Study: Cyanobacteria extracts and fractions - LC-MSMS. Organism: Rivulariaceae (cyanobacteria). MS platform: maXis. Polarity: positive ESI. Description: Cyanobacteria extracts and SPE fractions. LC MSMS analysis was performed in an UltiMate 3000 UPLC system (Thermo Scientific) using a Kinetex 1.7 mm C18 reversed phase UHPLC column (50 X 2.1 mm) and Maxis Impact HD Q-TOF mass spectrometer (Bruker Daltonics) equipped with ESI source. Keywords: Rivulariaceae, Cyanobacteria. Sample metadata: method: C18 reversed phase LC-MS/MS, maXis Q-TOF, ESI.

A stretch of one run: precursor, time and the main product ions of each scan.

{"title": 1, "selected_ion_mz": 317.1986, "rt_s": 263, "mzs": [84.925, 97.032, 102.938, 105.038, 107.055, 117.041, 119.053, 121.071, 131.058, 133.076, 135.052, 144.066, 145.078, 147.054, 147.092, 156.070, 159.058, 159.092, 161.069, 162.950, 169.079, 173.112, 175.048, 180.963, 198.975, 209.112, 211.133, 240.972], "intensities": [38, 4, 4, 9, 9, 4, 4, 8, 10, 6, 4, 4, 8, 5, 9, 5, 4, 6, 4, 100, 4, 9, 4, 71, 23, 4, 3, 10]}

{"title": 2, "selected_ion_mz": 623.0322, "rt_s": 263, "mzs": [289.931, 291.925, 329.948, 331.943, 351.950, 353.946, 373.955, 393.963, 395.958, 413.969, 415.966, 455.983, 457.976, 475.990, 477.985, 540.004, 541.007, 558.016, 623.032], "intensities": [6, 4, 4, 11, 7, 4, 4, 20, 4, 11, 10, 16, 4, 18, 34, 84, 9, 27, 100]}

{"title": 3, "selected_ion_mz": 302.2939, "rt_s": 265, "mzs": [84.926, 88.042, 91.021, 102.061, 105.045, 106.054, 119.060, 121.073, 128.036, 130.975, 140.893, 145.075, 152.965, 160.901, 162.950, 165.953, 168.070, 169.074, 180.961, 182.964, 197.113, 198.974, 258.268, 284.279, 302.294], "intensities": [9, 11, 4, 5, 3, 5, 4, 3, 3, 3, 4, 4, 7, 5, 23, 3, 4, 3, 15, 6, 4, 8, 5, 17, 100]}

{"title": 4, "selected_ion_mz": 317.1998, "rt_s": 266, "mzs": [84.926, 91.021, 95.052, 102.939, 105.002, 105.039, 107.053, 109.035, 119.057, 121.073, 133.073, 134.950, 143.058, 145.076, 147.930, 149.035, 149.075, 159.056, 162.950, 180.963, 185.072, 185.113, 197.110, 198.975, 213.111, 223.130, 240.968, 299.191], "intensities": [28, 10, 5, 4, 9, 8, 6, 4, 6, 3, 6, 3, 7, 7, 4, 10, 4, 3, 100, 99, 4, 3, 3, 18, 4, 4, 5, 4]}

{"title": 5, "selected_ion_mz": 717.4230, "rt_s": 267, "mzs": [183.116, 267.144, 333.155, 389.222, 393.256, 481.310, 482.315, 491.332, 595.340, 596.341, 603.385, 604.392, 605.395, 715.405, 717.419], "intensities": [3, 2, 3, 9, 1, 8, 3, 2, 1, 2, 48, 18, 4, 2, 100]}

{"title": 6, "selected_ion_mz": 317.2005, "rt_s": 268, "mzs": [78.986, 81.037, 84.926, 93.037, 102.940, 105.039, 107.056, 117.041, 119.058, 120.954, 131.057, 133.073, 135.089, 145.078, 147.092, 152.963, 159.057, 161.071, 162.951, 171.094, 173.076, 173.113, 175.090, 179.083, 180.962, 185.107, 198.974, 240.972], "intensities": [4, 4, 25, 11, 5, 15, 5, 5, 13, 5, 6, 7, 5, 10, 11, 4, 5, 5, 100, 6, 10, 7, 6, 5, 87, 4, 24, 17]}

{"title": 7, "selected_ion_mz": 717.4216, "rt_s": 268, "mzs": [95.016, 113.028, 183.116, 223.150, 267.141, 333.155, 389.222, 393.257, 479.302, 481.312, 482.314, 595.343, 601.370, 603.386, 604.393, 605.387, 644.014, 715.406, 717.422], "intensities": [2, 2, 2, 2, 4, 4, 9, 3, 3, 11, 4, 6, 4, 62, 25, 5, 2, 8, 100]}

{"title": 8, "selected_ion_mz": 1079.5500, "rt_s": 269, "mzs": [96.997, 161.059, 183.114, 185.019, 252.126, 365.180, 403.187, 481.316, 482.308, 507.185, 508.180, 595.341, 645.320, 717.424, 740.712, 741.426, 751.368, 869.494, 965.516, 966.517, 967.517, 1038.583, 1077.536, 1079.549], "intensities": [1, 1, 1, 2, 1, 1, 1, 2, 1, 5, 2, 3, 1, 1, 1, 1, 1, 1, 11, 6, 2, 1, 3, 100]}

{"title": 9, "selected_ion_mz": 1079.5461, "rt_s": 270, "mzs": [96.997, 115.043, 157.025, 185.027, 249.087, 249.170, 481.306, 507.186, 508.187, 701.259, 717.414, 733.205, 751.345, 965.510, 966.504, 1077.513, 1079.547], "intensities": [2, 2, 3, 2, 2, 2, 4, 8, 2, 3, 2, 2, 4, 7, 5, 2, 100]}

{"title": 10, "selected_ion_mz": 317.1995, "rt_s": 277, "mzs": [84.926, 91.021, 105.039, 107.055, 119.057, 121.036, 121.074, 123.051, 131.056, 133.074, 135.055, 157.077, 159.093, 161.072, 161.111, 162.949, 163.086, 169.078, 171.094, 173.073, 173.112, 175.090, 177.068, 180.963, 198.976, 212.099, 239.126, 253.176], "intensities": [44, 11, 13, 6, 19, 8, 10, 5, 5, 12, 6, 8, 7, 7, 5, 100, 10, 6, 8, 8, 9, 7, 10, 63, 20, 6, 6, 5]}

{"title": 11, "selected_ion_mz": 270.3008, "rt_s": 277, "mzs": [84.928, 85.067, 102.096, 121.034, 134.951, 136.948, 152.920, 170.934, 184.180, 186.201, 187.202, 270.301], "intensities": [2, 1, 3, 1, 2, 2, 2, 1, 2, 29, 4, 100]}

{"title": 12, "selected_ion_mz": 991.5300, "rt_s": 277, "mzs": [87.013, 96.996, 123.051, 139.012, 154.963, 157.025, 183.118, 185.024, 199.045, 223.156, 249.080, 337.154, 357.142, 369.166, 419.160, 499.338, 508.281, 585.270, 703.411, 875.471, 877.485, 878.508, 947.527, 948.529, 983.490, 988.490, 989.516, 991.531], "intensities": [5, 13, 8, 5, 5, 21, 6, 19, 12, 9, 5, 7, 5, 4, 12, 5, 5, 4, 5, 5, 11, 8, 6, 5, 5, 4, 18, 100]}
